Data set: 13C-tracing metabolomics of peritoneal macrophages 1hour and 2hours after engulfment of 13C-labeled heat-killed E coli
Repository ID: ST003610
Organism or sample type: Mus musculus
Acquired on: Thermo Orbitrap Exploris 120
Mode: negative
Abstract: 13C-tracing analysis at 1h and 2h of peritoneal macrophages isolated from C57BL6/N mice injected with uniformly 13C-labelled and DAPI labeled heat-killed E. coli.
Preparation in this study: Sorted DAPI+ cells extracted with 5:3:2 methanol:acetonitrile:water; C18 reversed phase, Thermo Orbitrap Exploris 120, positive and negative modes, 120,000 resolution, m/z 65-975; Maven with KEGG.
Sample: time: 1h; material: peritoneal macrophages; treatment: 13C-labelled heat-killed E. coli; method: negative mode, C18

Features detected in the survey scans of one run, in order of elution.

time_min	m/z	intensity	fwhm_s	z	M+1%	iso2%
3.71	816.577	2.7e5	2	1	49	-
3.71	341.109	2.6e5	2	-	-	-
3.71	240.077	2.2e5	16	-	-	-
3.71	132.954	2.0e5	11	-	-	-
3.71	804.613	2.0e5	2	1	70	-
3.71	464.315	2.0e5	2	-	-	-
3.71	830.589	2.0e5	3	1	57	-
3.71	480.310	1.8e5	2	-	-	-
3.71	407.266	1.7e5	8	-	-	-
3.71	866.591	1.7e5	2	1	70	-
3.71	758.498	1.6e5	1	-	-	-
3.71	778.556	1.6e5	3	-	-	-
3.71	830.959	1.4e5	2	-	-	-
3.71	173.046	1.3e5	5	-	-	-
3.71	647.466	1.3e5	2	-	-	-
3.71	806.499	1.3e5	2	-	-	-
3.71	313.114	1.3e5	8	-	-	-
3.71	747.566	1.2e5	4	-	-	-
3.71	558.333	1.2e5	3	-	-	-
3.71	852.506	1.2e5	11	-	-	-
3.71	87.617	1.2e5	1	-	-	-
3.71	87.393	1.1e5	1	-	-	-
3.71	116.035	9.4e4	2	-	-	-
3.71	216.063	8.7e4	1	-	-	-
3.71	861.549	8.4e4	2	-	-	-
3.71	842.979	7.8e4	2	-	-	-
3.72	299.099	7.7e5	15	-	-	-
3.72	761.581	7.2e5	3	1	55	-
3.72	103.040	7.1e5	5	-	-	-
3.72	375.070	4.7e5	3	-	-	-
3.72	782.498	4.0e5	2	1	48	-
3.72	276.058	3.5e5	45	-	-	-
3.72	808.513	3.4e5	2	-	-	-
3.72	75.009	3.1e5	2	-	-	-
3.72	172.958	2.9e5	2	-	-	-
3.72	871.691	2.8e5	2	1	70	-
3.72	848.650	2.5e5	2	-	-	-
3.72	783.901	2.5e5	1	2	62	-
3.72	287.994	2.5e5	6	-	-	-
3.72	401.130	2.3e5	2	-	-	-
3.72	121.030	2.2e5	5	-	-	-
3.72	826.597	2.1e5	4	-	-	-
3.72	868.607	1.9e5	4	1	63	-
3.72	145.051	1.8e5	4	-	-	-
3.72	820.968	1.8e5	2	2	89	-
3.72	72.993	1.8e5	9	-	-	-
3.72	775.903	1.7e5	1	2	96	-
3.72	118.970	1.7e5	4	-	-	-
3.72	737.494	1.6e5	4	-	-	-
3.72	869.675	1.6e5	2	1	68	-
3.72	299.045	1.5e5	13	-	-	-
3.72	778.597	1.3e5	2	-	-	-
3.72	802.597	1.2e5	2	-	-	-
3.72	854.504	1.2e5	2	-	-	-
3.72	201.077	1.0e5	3	-	-	-
3.72	403.325	9.7e4	2	-	-	-
3.72	203.056	9.2e4	1	-	-	-
3.72	201.113	8.9e4	3	-	-	-
3.72	617.483	4.5e5	5	1	38	-
3.72	417.341	3.7e5	7	-	-	-
3.72	547.422	3.0e5	5	1	41	-
3.72	173.082	2.9e5	4	-	-	-
3.72	134.897	2.4e5	1	-	-	-
3.72	804.573	2.3e5	4	-	-	-
3.72	838.957	2.2e5	1	2	91	-
3.72	166.994	1.9e5	35	-	-	-
3.72	353.032	1.9e5	5	-	-	-
3.72	331.284	1.8e5	5	-	-	-
3.72	159.066	1.8e5	4	-	-	-
3.72	852.612	1.7e5	3	-	-	-
3.72	96.922	1.5e5	5	-	-	-
3.72	187.061	1.5e5	4	-	-	-
3.72	97.328	1.4e5	4	-	-	-
3.72	826.491	1.2e5	2	-	-	-
3.72	780.472	1.1e5	3	-	-	-
3.72	227.041	1.1e5	3	-	-	-
3.72	207.106	1.0e5	2	-	-	-
3.72	403.289	9.6e4	2	-	-	-
3.72	170.046	9.6e4	2	-	-	-
3.72	389.285	9.1e4	2	-	-	-
3.72	210.931	8.9e4	2	-	-	-
3.72	185.082	8.3e4	1	-	-	-
3.72	151.040	8.1e4	2	-	-	-
3.73	449.294	4.2e5	2	-	-	-
3.73	187.098	4.0e5	4	-	-	-
3.73	687.579	3.4e5	2	1	61	-
3.73	160.936	2.8e5	2	-	-	-
3.73	579.358	2.3e5	4	-	-	-
3.73	285.083	2.0e5	19	-	-	-
3.73	239.094	1.8e5	3	-	-	-
3.73	536.406	1.7e5	3	-	-	-
3.73	306.197	1.6e5	5	-	-	-
3.73	411.170	1.5e5	2	-	-	-
3.73	582.378	1.3e5	2	-	-	-
3.73	757.915	1.0e5	2	-	-	-
3.73	147.959	8.9e4	60	-	-	-
3.73	65.015	2.4e5	25	-	-	-
3.73	150.887	1.1e5	2	-	-	-
3.73	765.913	1.5e5	3	2	80	-
3.73	263.950	1.3e5	4	-	-	-
3.73	152.884	1.0e5	3	-	-	-
3.73	210.842	7.9e4	2	-	-	-
3.74	270.798	1.6e5	3	-	-	-
3.74	208.935	1.4e5	4	-	-	-
3.74	115.040	1.4e5	58	-	-	-
3.74	119.947	9.4e4	3	-	-	-
3.74	122.072	4.2e5	3	-	-	-
3.74	156.991	3.3e5	2	-	-	-
3.74	268.801	2.5e5	3	-	-	-
3.74	343.995	2.2e5	2	-	-	-
3.74	162.842	1.5e5	2	-	-	-
3.74	266.804	1.5e5	2	-	-	-
3.74	228.125	1.4e5	2	-	-	-
3.74	255.822	1.2e5	1	-	-	-
3.74	257.819	1.1e5	1	-	-	-
3.74	164.839	1.1e5	1	-	-	-
3.74	161.914	1.0e5	2	-	-	-
3.74	100.934	1.0e5	3	-	-	-
3.74	102.957	8.6e4	2	-	-	-
3.74	115.921	8.1e4	2	-	-	-
3.74	328.757	7.4e4	2	-	-	-
3.75	196.901	6.8e5	1	-	-	-
3.75	516.956	5.7e5	3	1	34	69
3.75	223.020	2.3e5	2	-	-	-
3.75	197.808	2.2e5	2	-	-	-
3.75	163.840	1.1e5	2	-	-	-
3.75	234.976	1.1e5	2	-	-	-
3.75	165.837	1.0e5	1	-	-	-
3.75	197.901	9.5e4	1	-	-	-
3.75	326.760	8.9e4	2	-	-	-
3.75	162.931	8.8e4	2	-	-	-
3.75	199.805	8.7e4	1	-	-	-
3.75	214.922	2.6e5	3	-	-	-
3.75	132.953	2.1e5	2	-	-	-
3.75	171.103	1.7e5	8	-	-	-
3.75	520.950	9.8e4	2	-	-	-
3.76	201.893	4.7e5	2	-	-	-
3.76	123.902	2.5e5	4	-	-	-
3.76	138.890	2.3e5	7	-	-	-
3.76	242.176	1.2e5	2	-	-	-
3.76	216.919	1.1e5	3	-	-	-
3.76	382.843	3.8e5	1	-	-	-
3.76	100.968	3.7e5	2	-	-	-
3.76	119.924	3.3e5	1	-	-	-
3.76	404.208	1.9e5	1	-	-	-
3.76	522.783	1.6e5	1	-	-	-
3.76	260.874	1.2e5	2	-	-	-
3.76	243.069	9.9e4	2	-	-	-
3.76	185.118	8.9e4	4	-	-	-
3.76	428.253	8.0e4	1	-	-	-
3.77	474.793	5.4e5	2	1	33	81
3.77	482.255	5.0e5	4	2	55	-
3.77	238.892	4.8e5	3	-	-	-
3.77	280.866	2.0e5	2	-	-	-
3.77	454.787	2.0e5	2	1	37	79
3.77	103.004	2.0e5	3	-	-	-
3.77	234.820	1.8e5	2	-	-	-
3.77	322.877	1.5e5	2	-	-	-
3.77	154.919	1.4e5	2	-	-	-
3.77	174.954	1.4e5	3	-	-	-
3.77	420.972	1.3e5	2	-	-	-
3.77	442.810	1.3e5	2	-	-	-
3.77	300.874	1.2e5	4	-	-	-
3.77	234.859	1.2e5	2	-	-	-
3.77	123.969	1.1e5	1	-	-	-
3.77	470.254	1.0e5	3	2	84	-
3.77	262.909	9.5e4	2	-	-	-
3.77	478.786	9.3e4	1	-	-	-
3.77	125.900	9.2e4	3	-	-	-
3.77	352.773	7.5e4	2	-	-	-
3.77	158.993	2.1e5	4	-	-	-
3.77	500.779	1.6e5	1	-	-	-
3.77	279.870	1.6e5	4	-	-	-
3.77	440.814	1.4e5	3	-	-	-
3.77	420.806	1.4e5	2	-	-	-
3.77	460.820	1.3e5	2	-	-	-
3.77	534.760	9.2e4	2	-	-	-
3.77	99.972	9.2e4	3	-	-	-
3.77	181.940	9.1e4	4	-	-	-
3.77	616.729	7.8e4	1	-	-	-
3.77	213.150	7.8e4	2	-	-	-
3.77	318.885	6.9e5	3	1	19	83
3.77	277.874	6.3e5	5	-	-	-
3.77	416.814	3.7e5	1	1	32	87
3.77	96.976	3.5e5	4	-	-	-
3.77	114.936	3.0e5	9	-	-	-
3.77	436.821	2.7e5	3	1	32	76
3.77	392.824	2.5e5	4	1	34	53
3.77	356.858	1.1e5	2	-	-	-
3.77	158.925	9.4e4	4	-	-	-
3.77	458.825	8.5e4	3	-	-	-
3.77	143.108	8.3e4	2	-	-	-
3.78	292.900	5.0e5	3	-	-	-
3.78	157.123	4.6e5	1	-	-	-
3.78	378.852	4.4e5	3	1	24	51
3.78	376.856	3.7e5	2	1	27	-
3.78	356.848	2.7e5	3	1	28	56
3.78	156.997	1.6e5	4	-	-	-
3.78	298.878	1.6e5	3	-	-	-
3.78	352.866	1.6e5	2	-	-	-
3.78	390.829	1.6e5	2	1	26	-
3.78	199.897	1.3e5	3	-	-	-
3.78	374.860	1.2e5	2	-	-	-
3.78	518.791	9.6e4	2	-	-	-
3.78	516.795	9.3e4	2	-	-	-
3.78	293.899	7.4e4	3	-	-	-
3.78	315.254	3.6e5	1	-	-	-
3.78	256.922	3.3e5	3	-	-	-
3.78	294.896	1.6e5	2	-	-	-
3.78	179.944	1.5e5	4	-	-	-
3.78	180.860	1.2e5	5	-	-	-
3.78	540.367	8.9e4	3	-	-	-
3.78	177.860	8.4e4	3	-	-	-
3.78	182.937	8.0e4	3	-	-	-
3.79	290.903	7.7e5	3	-	-	-
3.79	176.949	5.5e5	6	-	-	-
3.79	258.918	4.0e5	3	-	-	-
3.79	171.139	2.7e5	1	-	-	-
3.79	240.908	2.6e5	4	-	-	-
3.79	254.927	2.1e5	4	-	-	-
3.79	237.916	1.9e5	4	-	-	-
3.79	274.879	1.9e5	15	-	-	-
3.79	172.958	1.7e5	11	-	-	-
3.79	239.911	1.6e5	3	-	-	-
3.79	212.926	1.5e5	4	-	-	-
3.79	291.903	1.1e5	3	-	-	-
3.79	274.888	9.4e4	2	-	-	-
3.79	88.988	3.0e5	6	-	-	-
3.79	195.811	2.8e5	3	-	-	-
3.79	316.889	2.4e5	3	-	-	-
3.79	199.805	1.6e5	2	-	-	-
3.80	197.808	3.5e5	3	-	-	-
3.80	310.855	8.6e4	5	-	-	-
3.80	309.856	8.4e4	5	-	-	-
3.80	552.771	8.3e4	4	-	-	-
3.80	94.981	4.1e5	2	-	-	-
3.80	354.852	2.6e5	6	1	34	-
3.80	158.893	1.1e5	4	-	-	-
3.80	312.856	1.1e5	5	-	-	-
3.80	260.914	1.0e5	4	-	-	-
3.80	228.991	9.9e4	12	-	-	-
3.80	185.155	9.6e4	3	-	-	-
3.80	269.212	8.9e4	3	-	-	-
3.80	132.923	8.1e4	2	-	-	-
3.81	191.020	1.8e5	7	-	-	-
3.81	150.890	1.8e5	5	-	-	-
3.81	227.202	1.3e5	17	-	-	-
3.81	184.986	7.9e4	8	-	-	-
3.82	177.903	7.7e4	8	-	-	-
3.82	352.856	2.5e5	6	-	-	-
3.82	632.173	1.4e5	3	1	43	-
3.82	199.170	1.4e5	3	-	-	-
3.82	132.923	1.1e5	4	-	-	-
3.82	143.916	8.9e4	5	-	-	-
3.82	214.859	7.7e4	7	-	-	-
3.83	96.970	7.8e5	5	-	-	-
3.83	78.959	1.9e5	4	-	-	-
3.83	176.936	1.5e5	9	-	-	-
3.84	216.854	7.5e5	8	-	-	-
3.84	137.892	5.0e5	3	-	-	-
3.84	196.895	2.1e5	6	-	-	-
3.84	176.895	8.3e4	18	-	-	-
3.84	338.795	2.9e5	10	-	-	-
3.84	334.798	2.7e5	10	1	15	59
3.84	161.100	2.6e5	11	-	-	-
3.84	217.854	1.7e5	8	-	-	-
3.84	213.186	7.9e4	8	-	-	-
3.84	338.989	7.8e4	9	-	-	-
3.84	74.962	7.4e4	18	-	-	-
3.85	78.959	1.9e5	5	-	-	-
3.86	294.831	2.9e5	6	1	33	-
3.86	241.217	8.4e4	15	-	-	-
3.86	341.796	8.2e4	10	-	-	-
3.86	195.906	7.4e5	5	1	11	-
3.86	78.919	4.1e5	13	-	-	-
3.86	208.935	1.7e5	8	-	-	-
3.86	256.902	1.4e5	8	-	-	-
3.86	94.925	2.4e5	2	-	-	-
3.87	342.798	1.7e5	10	-	-	-
3.87	96.970	7.3e5	4	-	-	-
3.87	80.917	4.1e5	1	-	-	-
3.88	94.981	3.9e5	2	-	-	-
3.88	340.796	4.2e5	10	-	-	-
3.88	94.925	2.5e5	1	-	-	-
3.88	256.846	1.5e5	8	-	-	-
3.88	154.928	8.7e4	8	-	-	-
3.89	120.032	3.3e5	2	-	-	-
3.89	337.797	2.8e5	10	-	-	-
3.89	339.796	1.9e5	10	-	-	-
3.90	80.917	4.2e5	2	-	-	-
3.90	174.887	1.5e5	11	-	-	-
3.91	158.893	1.3e5	6	-	-	-
3.91	156.895	1.9e5	9	-	-	-
3.92	94.981	3.7e5	1	-	-	-
3.93	120.032	3.1e5	2	-	-	-
3.94	103.040	2.5e5	2	-	-	-
3.94	134.896	1.2e5	2	-	-	-
3.94	156.895	2.1e5	2	-	-	-
3.94	339.003	1.6e5	12	1	20	-
3.94	78.959	1.3e5	10	-	-	-
3.95	120.032	3.2e5	1	-	-	-
3.95	273.883	1.3e5	29	-	-	-
3.95	119.947	7.6e4	14	-	-	-
3.96	164.896	1.6e5	11	-	-	-
3.96	272.883	6.3e5	33	-	-	-
3.96	192.911	2.7e5	32	-	-	-
3.96	112.986	2.5e5	3	-	-	-
3.97	195.906	7.7e5	5	-	-	-
3.97	204.971	1.4e5	20	-	-	-
3.98	99.006	3.0e5	12	-	-	-
3.98	132.900	1.8e5	8	-	-	-
3.98	118.970	1.2e5	8	-	-	-
3.98	100.986	7.5e4	12	-	-	-
3.98	127.001	6.2e5	5	-	-	-
3.98	246.981	1.3e5	24	-	-	-
3.98	181.009	1.2e5	13	-	-	-
3.99	222.937	1.1e5	11	-	-	-
3.99	84.991	8.9e4	18	-	-	-
4.00	103.040	2.8e5	11	-	-	-
4.00	156.895	2.3e5	2	-	-	-
4.00	158.893	1.7e5	2	-	-	-
4.00	164.896	1.8e5	2	-	-	-
4.01	96.970	4.1e5	3	-	-	-
4.01	156.895	2.5e5	1	-	-	-
4.02	158.893	1.6e5	1	-	-	-
4.03	195.906	6.7e5	1	-	-	-
4.03	94.981	2.4e5	1	-	-	-
4.04	156.895	2.7e5	2	-	-	-
4.04	127.001	4.6e5	2	-	-	-
4.05	120.032	3.0e5	4	-	-	-
4.06	80.917	3.9e5	1	-	-	-
4.08	101.024	1.5e5	17	-	-	-
4.09	127.001	4.7e5	1	-	-	-
4.09	78.919	3.7e5	2	-	-	-
4.09	112.986	2.6e5	2	-	-	-
4.09	126.965	4.5e5	6	-	-	-
4.09	80.917	4.0e5	4	-	-	-
4.09	158.893	2.0e5	2	-	-	-
4.10	156.895	3.0e5	5	-	-	-
4.13	136.892	5.0e5	2	-	-	-
4.13	96.970	3.5e5	7	-	-	-
4.13	89.024	1.4e5	4	-	-	-
4.13	83.025	2.2e5	4	-	-	-
4.13	106.041	1.2e5	12	-	-	-
4.14	112.986	2.8e5	3	-	-	-
4.15	89.024	1.3e5	1	-	-	-
4.16	160.893	3.7e5	16	-	-	-
4.16	83.025	2.2e5	2	-	-	-
4.17	78.919	4.1e5	2	-	-	-
4.17	94.981	1.9e5	2	-	-	-
4.17	112.986	2.9e5	2	-	-	-
4.18	83.025	2.4e5	3	-	-	-
4.19	80.917	4.0e5	2	-	-	-
4.19	161.894	2.2e5	22	-	-	-
4.19	120.032	3.1e5	5	-	-	-
4.19	89.024	1.3e5	4	-	-	-
4.20	234.872	2.7e5	31	-	-	-
4.20	160.893	3.9e5	5	-	-	-
4.21	156.895	3.2e5	8	-	-	-
4.21	121.030	7.5e4	17	-	-	-
4.21	96.970	2.8e5	11	-	-	-
4.22	78.919	3.8e5	2	-	-	-
4.22	94.981	2.0e5	3	-	-	-
4.22	80.917	4.0e5	1	-	-	-
4.22	159.894	3.8e5	19	-	-	-
4.23	162.893	5.5e5	21	-	-	-
4.23	126.965	4.7e5	5	-	-	-
4.23	112.986	3.0e5	4	-	-	-
4.23	158.893	2.2e5	12	-	-	-
4.23	80.917	4.0e5	2	-	-	-
4.24	159.894	3.7e5	3	-	-	-
4.24	238.870	3.2e5	38	-	-	-
4.24	83.025	2.7e5	1	-	-	-
4.25	162.893	5.6e5	1	-	-	-
4.26	195.906	4.5e5	2	-	-	-
4.26	103.040	2.6e5	18	-	-	-
4.26	160.893	3.8e5	4	-	-	-
4.28	156.895	3.2e5	7	-	-	-
4.28	117.929	4.3e5	5	-	-	-
4.28	118.927	1.1e5	6	-	-	-
4.29	83.025	2.7e5	4	-	-	-
4.29	114.934	1.9e5	3	-	-	-
4.30	126.965	4.4e5	2	-	-	-
4.30	195.906	4.3e5	1	-	-	-
4.30	159.894	3.5e5	6	-	-	-
4.30	80.002	8.4e4	16	-	-	-
4.31	136.892	3.6e5	5	-	-	-
4.31	120.032	3.2e5	10	-	-	-
4.31	161.894	2.2e5	6	-	-	-
4.31	162.893	5.5e5	2	-	-	-
4.31	127.001	4.0e5	6	-	-	-
4.31	234.872	2.5e5	2	-	-	-
4.31	114.934	1.9e5	4	-	-	-
4.31	93.021	1.2e5	5	-	-	-
4.32	84.991	7.7e4	39	-	-	-
4.33	117.929	4.1e5	2	-	-	-
4.33	160.893	3.8e5	6	-	-	-
4.34	78.919	4.0e5	33	-	-	-
4.35	162.893	5.4e5	1	-	-	-
4.35	126.965	4.6e5	2	-	-	-
